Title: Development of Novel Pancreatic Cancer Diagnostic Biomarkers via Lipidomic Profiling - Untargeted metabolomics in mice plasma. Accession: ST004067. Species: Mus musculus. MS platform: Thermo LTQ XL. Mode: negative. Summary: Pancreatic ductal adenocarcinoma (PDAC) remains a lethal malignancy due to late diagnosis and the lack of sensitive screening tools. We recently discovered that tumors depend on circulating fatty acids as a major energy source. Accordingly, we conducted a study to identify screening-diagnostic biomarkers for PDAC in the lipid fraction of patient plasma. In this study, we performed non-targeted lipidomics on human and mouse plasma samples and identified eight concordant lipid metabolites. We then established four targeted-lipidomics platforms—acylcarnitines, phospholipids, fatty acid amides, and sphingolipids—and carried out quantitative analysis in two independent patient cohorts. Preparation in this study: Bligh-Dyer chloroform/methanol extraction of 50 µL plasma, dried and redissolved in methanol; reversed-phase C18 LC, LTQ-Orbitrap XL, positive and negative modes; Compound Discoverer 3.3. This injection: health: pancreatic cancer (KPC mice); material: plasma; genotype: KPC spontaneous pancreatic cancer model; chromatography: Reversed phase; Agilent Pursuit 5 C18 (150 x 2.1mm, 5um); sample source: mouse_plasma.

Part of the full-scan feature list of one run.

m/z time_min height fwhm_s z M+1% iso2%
588.3 3.82 7.1e5 5 1 33 -
524.3 3.82 2.2e5 4 - - -
285.2 3.82 1.1e5 21 - - -
215.0 3.82 8.4e4 52 - - -
500.3 3.84 3.5e5 4 - - -
250.1 3.84 8.2e4 7 - - -
564.3 3.86 2.8e6 6 1 28 5
554.3 3.86 1.4e5 5 - - -
419.2 3.87 5.5e5 4 1 23 -
284.2 3.87 4.7e5 4 - - -
504.3 3.87 2.0e5 6 - - -
476.3 3.88 6.7e5 5 1 26 -
240.2 3.88 2.6e5 4 - - -
615.3 3.89 1.2e5 3 - - -
590.3 3.93 2.0e5 4 1 31 -
379.2 3.95 6.8e4 2 - - -
333.2 3.96 1.8e5 4 - - -
255.2 3.96 8.3e4 3 - - -
452.3 3.96 6.8e4 3 - - -
113.0 3.98 1.8e5 8 - - -
257.2 3.98 5.5e4 6 - - -
363.2 3.99 1.1e5 4 - - -
327.3 4.00 5.6e4 6 - - -
566.3 4.03 6.4e5 4 1 27 -
250.1 4.05 7.7e4 5 - - -
281.2 4.05 7.6e4 3 - - -
335.2 4.06 4.8e5 4 - - -
478.3 4.06 1.9e5 3 - - -
540.3 4.07 3.9e6 6 1 27 5
480.3 4.08 3.3e5 6 - - -
511.3 4.08 1.4e5 4 - - -
452.3 4.09 1.1e6 4 1 22 -
377.3 4.09 5.9e5 4 1 24 -
255.2 4.09 2.1e5 6 - - -
376.3 4.09 1.4e5 4 - - -
433.3 4.10 2.3e5 4 - - -
298.2 4.10 2.0e5 4 - - -
530.3 4.10 1.5e5 6 - - -
417.2 4.10 1.4e5 4 - - -
254.2 4.10 1.3e5 3 - - -
299.3 4.11 2.6e5 11 - - -
285.2 4.11 1.8e5 13 - - -
113.0 4.12 9.2e4 2 - - -
297.2 4.14 9.4e4 3 - - -
556.3 4.15 1.1e5 4 - - -
566.3 4.16 2.1e6 5 1 27 5
173.0 4.16 1.8e5 13 - - -
506.3 4.16 1.4e5 4 - - -
281.2 4.17 1.0e5 2 - - -
478.3 4.18 5.0e5 4 1 25 -
465.3 4.20 4.1e6 7 1 29 4
271.2 4.21 2.8e5 4 - - -
377.3 4.22 2.9e5 4 - - -
298.2 4.23 9.7e5 4 - - -
433.3 4.23 9.2e5 4 1 26 -
533.3 4.24 1.1e5 4 - - -
493.4 4.27 1.5e5 4 - - -
479.3 4.28 1.2e5 12 - - -
349.2 4.29 1.2e5 2 - - -
173.0 4.29 9.3e4 10 - - -
554.3 4.32 1.5e5 4 - - -
390.2 4.32 8.2e4 2 - - -
447.3 4.33 2.2e6 5 1 27 4
312.3 4.33 2.0e6 5 1 19 -
268.2 4.33 1.0e6 5 1 18 -
215.0 4.35 7.9e4 6 - - -
113.0 4.36 3.3e5 16 - - -
249.0 4.36 9.7e4 3 - - -
353.3 4.40 8.3e4 4 - - -
327.2 4.41 5.9e5 3 1 23 -
339.3 4.41 9.0e4 3 - - -
669.6 4.43 3.0e5 9 1 43 -
191.0 4.43 2.8e5 4 - - -
569.4 4.43 1.9e5 4 - - -
745.6 4.43 1.8e5 7 1 48 -
659.5 4.44 2.3e5 6 - - -
735.6 4.44 1.0e5 4 - - -
303.2 4.45 3.2e5 3 - - -
363.2 4.48 1.2e6 2 - - -
349.3 4.48 6.8e5 3 - - -
351.3 4.48 2.4e5 3 - - -
347.2 4.51 8.3e5 3 - - -
327.3 4.51 3.3e5 11 - - -
313.3 4.51 3.2e5 13 - - -
341.3 4.51 3.2e5 11 - - -
299.3 4.51 3.1e5 4 - - -
363.2 4.52 4.2e6 3 1 22 -
279.2 4.52 5.2e5 4 - - -
389.2 4.53 2.3e5 4 - - -
461.3 4.54 6.3e5 4 1 24 -
405.3 4.54 3.4e5 3 - - -
282.2 4.54 2.4e5 8 - - -
326.3 4.54 4.9e5 4 - - -
568.4 4.55 1.4e6 7 1 31 -
480.3 4.55 1.0e6 4 1 25 -
374.2 4.55 4.4e5 7 - - -
283.3 4.55 1.4e5 3 - - -
389.3 4.58 3.1e5 4 - - -
558.3 4.58 9.5e4 3 - - -
173.0 4.59 1.9e5 7 - - -
205.0 4.59 1.0e5 3 - - -
215.0 4.60 6.4e4 3 - - -
594.4 4.62 8.7e4 2 - - -
330.2 4.64 1.4e5 2 - - -
326.3 4.68 3.6e6 4 1 20 -
461.3 4.68 3.3e6 5 1 28 4
299.3 4.70 2.1e5 5 - - -
113.0 4.73 3.3e5 5 - - -
377.3 4.75 4.2e5 4 - - -
459.3 4.75 1.9e5 3 - - -
365.2 4.76 2.4e5 3 - - -
339.2 4.76 2.3e5 3 - - -
355.3 4.76 2.3e5 14 - - -
475.3 4.79 1.7e7 5 1 29 4
340.3 4.79 1.4e7 5 1 21 2
296.3 4.79 6.5e6 5 1 19 -
431.3 4.79 3.5e5 3 - - -
374.2 4.80 2.6e5 2 - - -
115.3 4.80 2.4e5 8 - - -
857.5 4.81 1.0e6 6 1 48 -
833.5 4.84 3.8e5 5 1 51 -
115.4 4.84 3.0e5 6 - - -
146.0 4.84 2.6e5 9 - - -
339.2 4.84 2.4e5 4 - - -
465.3 4.85 8.0e5 6 1 31 -
325.2 4.85 2.6e5 6 - - -
539.3 4.85 2.2e5 5 - - -
404.3 4.85 2.7e5 6 - - -
311.2 4.85 2.5e5 5 - - -
115.3 4.85 2.3e5 7 - - -
883.5 4.86 4.9e5 5 - - -
191.0 4.89 2.8e5 3 - - -
341.3 4.89 4.2e5 8 - - -
369.3 4.89 3.1e5 17 - - -
327.3 4.89 3.0e5 15 - - -
313.3 4.89 1.4e5 3 - - -
355.3 4.90 3.6e5 14 - - -
383.4 4.90 2.5e5 7 - - -
490.3 4.91 1.9e5 2 - - -
173.0 4.91 1.7e5 3 - - -
375.3 4.98 9.9e5 5 1 22 -
411.3 4.98 7.7e5 5 - - -
413.3 4.98 2.4e5 4 - - -
391.3 5.00 1.1e7 4 1 25 4
377.3 5.00 2.4e6 5 1 20 30
427.3 5.00 5.9e5 4 - - -
354.3 5.00 9.4e5 5 - - -
310.3 5.00 4.4e5 5 - - -
489.3 5.01 1.2e6 5 1 30 -
551.4 5.05 1.8e5 3 - - -
421.3 5.05 4.1e5 3 - - -
402.3 5.05 3.4e5 6 - - -
873.5 5.06 1.2e5 4 - - -
417.3 5.07 1.0e6 3 1 27 -
311.2 5.10 1.4e5 7 - - -
849.5 5.11 1.8e5 4 - - -
885.5 5.13 1.2e6 9 1 53 -
146.0 5.13 2.5e5 4 - - -
466.3 5.13 1.2e5 3 - - -
93.4 5.14 1.4e5 6 - - -
339.2 5.14 1.3e5 4 - - -
146.0 5.16 2.3e5 5 - - -
489.3 5.19 3.6e6 5 1 30 -
354.3 5.19 2.7e6 5 1 23 -
325.2 5.19 2.0e5 7 - - -
77.2 5.19 1.8e5 10 - - -
115.3 5.19 3.3e5 11 - - -
146.0 5.19 2.7e5 7 - - -
861.5 5.19 2.4e5 7 - - -
115.3 5.19 2.1e5 18 - - -
93.4 5.19 2.1e5 12 - - -
115.4 5.19 2.0e5 10 - - -
106.1 5.19 1.7e5 14 - - -
368.3 5.26 8.6e6 5 1 24 3
459.3 5.26 1.6e5 3 - - -
324.3 5.27 3.6e6 6 1 21 -
503.3 5.28 1.1e7 6 1 33 5
402.3 5.32 4.1e5 3 - - -
367.2 5.34 8.6e5 3 - - -
383.3 5.34 3.4e5 11 - - -
397.4 5.34 3.3e5 11 - - -
393.2 5.34 3.2e5 2 - - -
115.4 5.34 2.7e5 8 - - -
311.2 5.34 2.0e5 9 - - -
887.6 5.34 1.9e5 7 - - -
355.3 5.35 3.6e5 10 - - -
431.3 5.35 2.8e5 3 - - -
411.4 5.35 2.7e5 9 - - -
146.0 5.35 2.0e5 8 - - -
353.3 5.36 4.9e5 4 - - -
321.3 5.36 2.1e5 7 - - -
341.3 5.36 1.7e5 8 - - -
339.2 5.36 1.6e5 4 - - -
393.3 5.36 4.1e5 3 - - -
473.3 5.44 2.0e5 3 - - -
338.3 5.44 2.0e5 3 - - -
425.4 5.44 1.3e5 5 - - -
369.3 5.46 3.7e5 10 - - -
901.5 5.46 2.1e5 4 - - -
423.3 5.47 1.7e5 2 - - -
459.3 5.48 3.4e5 3 - - -
877.5 5.48 2.8e5 5 - - -
115.3 5.48 2.2e5 9 - - -
503.3 5.50 1.1e6 5 1 29 -
368.3 5.50 8.0e5 4 - - -
419.3 5.51 1.2e7 4 1 26 5
403.3 5.51 1.5e6 4 1 27 -
324.3 5.51 3.0e5 4 - - -
439.3 5.52 1.4e6 4 1 30 -
455.3 5.52 1.1e6 4 1 26 -
441.3 5.52 5.0e5 3 - - -
337.3 5.52 3.8e5 5 - - -
457.3 5.52 3.6e5 3 - - -
579.4 5.54 4.8e5 5 - - -
352.3 5.54 3.7e5 5 - - -
370.3 5.54 2.3e5 3 - - -
487.3 5.55 3.2e5 5 - - -
386.3 5.57 1.7e5 3 - - -
449.3 5.60 6.3e5 4 1 29 -
397.4 5.60 1.2e5 24 - - -
411.4 5.62 1.2e5 22 - - -
369.3 5.62 1.2e5 15 - - -
77.2 5.62 7.2e4 4 - - -
445.3 5.64 4.3e6 5 1 28 4
481.3 5.64 3.7e5 4 1 28 -
483.3 5.64 1.1e5 3 - - -
169.0 5.64 1.0e5 81 - - -
115.4 5.65 1.1e5 15 - - -
402.3 5.68 1.1e5 3 - - -
433.3 5.69 2.6e5 5 - - -
383.4 5.69 1.3e5 23 - - -
885.6 5.73 1.6e5 7 1 51 -
439.4 5.75 7.7e4 26 - - -
299.3 5.75 6.6e4 7 - - -
487.3 5.77 8.8e5 5 1 32 -
146.0 5.77 9.8e4 14 - - -
352.3 5.79 1.4e6 5 1 21 -
861.6 5.79 9.7e4 6 - - -
425.4 5.79 9.4e4 28 - - -
355.3 5.79 6.8e4 4 - - -
338.3 5.80 1.1e6 5 1 22 -
473.3 5.80 7.1e5 5 1 27 -
531.4 5.81 1.6e5 5 - - -
396.3 5.81 1.2e5 4 - - -
324.3 5.83 6.0e4 3 - - -
465.3 5.84 6.0e4 11 - - -
250.1 5.86 5.8e4 3 - - -
327.3 5.90 4.7e4 5 - - -
299.3 5.91 6.2e4 33 - - -
285.2 5.91 6.1e4 8 - - -
313.3 5.91 5.7e4 14 - - -
139.0 5.91 5.7e4 17 - - -
257.2 5.91 5.7e4 32 - - -
243.2 5.91 5.4e4 14 - - -
341.3 5.91 4.9e4 3 - - -
115.4 5.92 8.6e4 12 - - -
146.0 5.92 7.2e4 11 - - -
115.4 5.92 5.7e4 8 - - -
77.2 5.92 5.7e4 11 - - -
93.4 5.92 5.5e4 9 - - -
271.2 5.92 5.1e4 12 - - -
533.3 5.93 1.2e5 4 - - -
249.0 5.93 6.1e4 15 - - -
398.3 5.95 2.1e5 5 - - -
778.6 5.95 1.1e5 5 - - -
719.6 5.96 2.3e5 6 1 47 24
729.6 5.96 2.2e5 6 1 46 -
709.6 5.97 5.5e4 3 - - -
699.6 5.98 8.4e4 4 - - -
327.3 5.98 4.0e4 4 - - -
113.0 6.02 2.0e5 36 - - -
229.2 6.02 5.0e4 4 - - -
501.3 6.03 2.0e5 6 1 29 -
366.3 6.04 2.6e5 6 1 26 -
370.3 6.07 6.9e4 3 - - -
415.3 6.07 5.7e4 2 - - -
643.6 6.08 2.5e5 6 1 45 29
653.6 6.08 2.3e5 6 1 43 -
115.4 6.10 6.4e4 22 - - -
607.4 6.12 7.2e4 4 - - -
467.3 6.14 8.4e4 15 - - -
380.4 6.15 7.0e5 6 1 26 -
398.3 6.15 4.7e5 5 1 23 -
533.3 6.15 2.2e5 5 1 36 -
515.4 6.16 4.6e5 6 1 33 -
745.5 6.17 5.9e4 5 - - -
414.3 6.18 2.8e5 5 1 27 -
549.3 6.18 1.8e5 5 1 33 -
370.3 6.18 1.0e5 4 - - -
366.3 6.27 2.7e5 5 1 26 -
501.3 6.27 2.2e5 5 1 33 -
115.4 6.30 6.3e4 15 - - -
473.4 6.30 6.1e4 4 - - -
173.1 6.30 5.5e4 18 - - -
425.4 6.30 4.7e4 12 - - -
93.4 6.30 4.0e4 8 - - -
760.6 6.31 5.3e4 3 - - -
229.2 6.31 4.7e4 16 - - -
271.2 6.31 3.9e4 13 - - -
439.4 6.31 3.7e4 6 - - -
313.3 6.36 4.2e4 11 - - -
824.5 6.36 3.0e4 3 - - -
336.4 6.43 4.9e4 4 - - -
380.4 6.44 1.8e6 5 1 26 3
515.4 6.44 1.0e6 6 1 35 5
744.6 6.48 2.0e5 6 1 41 -
600.5 6.48 6.6e4 6 - - -
77.2 6.48 3.0e4 9 - - -
800.5 6.49 5.8e4 6 - - -
106.1 6.51 2.9e4 8 - - -
850.6 6.54 3.2e4 4 - - -
93.4 6.54 3.0e4 8 - - -
173.0 6.55 3.0e5 21 - - -
824.5 6.55 2.9e4 4 - - -
201.0 6.56 2.5e4 15 - - -
285.2 6.59 2.2e4 7 - - -
138.0 6.60 2.9e4 7 - - -
826.6 6.64 6.5e4 8 1 54 -
207.0 6.64 3.5e4 5 - - -
250.1 6.65 7.2e4 70 - - -
423.3 6.65 2.9e4 5 - - -
138.0 6.65 2.2e4 3 - - -
487.4 6.70 2.6e4 3 - - -
193.0 6.72 5.0e4 15 - - -
115.4 6.72 4.9e4 8 - - -
160.9 6.72 4.6e4 18 - - -
77.2 6.72 3.5e4 5 - - -
411.4 6.72 3.3e4 4 - - -
239.1 6.72 3.3e4 32 - - -
229.1 6.72 3.2e4 17 - - -
93.4 6.72 3.1e4 5 - - -
299.3 6.72 3.1e4 16 - - -
285.2 6.72 3.0e4 9 - - -
271.2 6.72 2.9e4 6 - - -
115.4 6.73 3.2e4 5 - - -
313.3 6.74 2.6e4 6 - - -
747.6 6.75 1.3e5 6 1 45 -
669.6 6.75 2.4e4 5 - - -
257.2 6.75 2.4e4 8 - - -
850.6 6.83 6.0e4 7 1 53 -
93.4 6.83 1.9e4 6 - - -
513.3 6.84 5.1e4 6 - - -
103.0 6.85 1.6e5 18 - - -
175.0 6.85 9.5e4 24 - - -
539.3 6.85 2.5e4 4 - - -
115.4 6.85 2.3e4 6 - - -
425.4 6.85 2.2e4 5 - - -
138.0 6.85 2.2e4 15 - - -
77.2 6.85 1.9e4 6 - - -
187.0 6.86 1.3e5 16 - - -
762.5 6.86 5.8e4 6 1 44 -
207.0 6.86 3.9e4 16 - - -
153.0 6.86 2.5e4 17 - - -
356.3 6.91 3.9e4 5 - - -
582.5 6.93 1.6e5 6 1 36 -
536.5 6.93 1.8e4 4 - - -
826.6 6.94 6.3e4 8 1 45 -
738.5 7.01 3.5e4 5 - - -
111.0 7.04 5.0e4 36 - - -
802.6 7.11 8.6e4 10 1 48 14
764.5 7.12 2.1e4 5 - - -
714.5 7.15 4.3e4 7 1 38 -
828.6 7.23 5.6e4 8 1 48 -
187.0 7.25 1.2e5 6 - - -
207.0 7.25 4.0e4 4 - - -
175.0 7.26 1.0e5 5 - - -
160.9 7.28 5.8e4 4 - - -
584.5 7.29 7.4e4 5 - - -
193.0 7.29 6.0e4 3 - - -
746.5 7.30 9.7e4 9 - - -
740.5 7.31 6.9e4 3 - - -
229.2 7.34 1.0e5 5 - - -
521.3 7.35 1.7e5 4 - - -
772.5 7.35 1.5e5 4 - - -
469.3 7.36 9.4e5 7 1 27 -
495.3 7.36 7.1e5 8 1 34 -
115.3 7.36 2.6e5 7 - - -
113.0 7.36 2.3e5 6 - - -
146.0 7.36 2.1e5 7 - - -
299.3 7.36 1.9e5 9 - - -
285.2 7.36 1.7e5 10 - - -
77.2 7.36 1.7e5 6 - - -
313.3 7.36 1.5e5 11 - - -
271.2 7.36 1.5e5 9 - - -
327.3 7.36 1.4e5 10 - - -
453.4 7.36 1.4e5 10 - - -
257.2 7.36 1.4e5 10 - - -
411.4 7.36 1.3e5 5 - - -
439.4 7.36 1.2e5 10 - - -
243.2 7.36 1.2e5 7 - - -
341.3 7.37 1.4e5 10 - - -
355.3 7.37 1.2e5 11 - - -
146.0 7.38 1.9e5 4 - - -
722.5 7.40 1.7e6 6 1 42 10
303.2 7.40 1.8e5 5 - - -
749.5 7.41 1.7e5 4 - - -
215.0 7.41 1.2e5 4 - - -
515.4 7.42 1.4e5 5 - - -
106.1 7.43 1.1e5 3 - - -
748.5 7.44 3.9e5 5 - - -
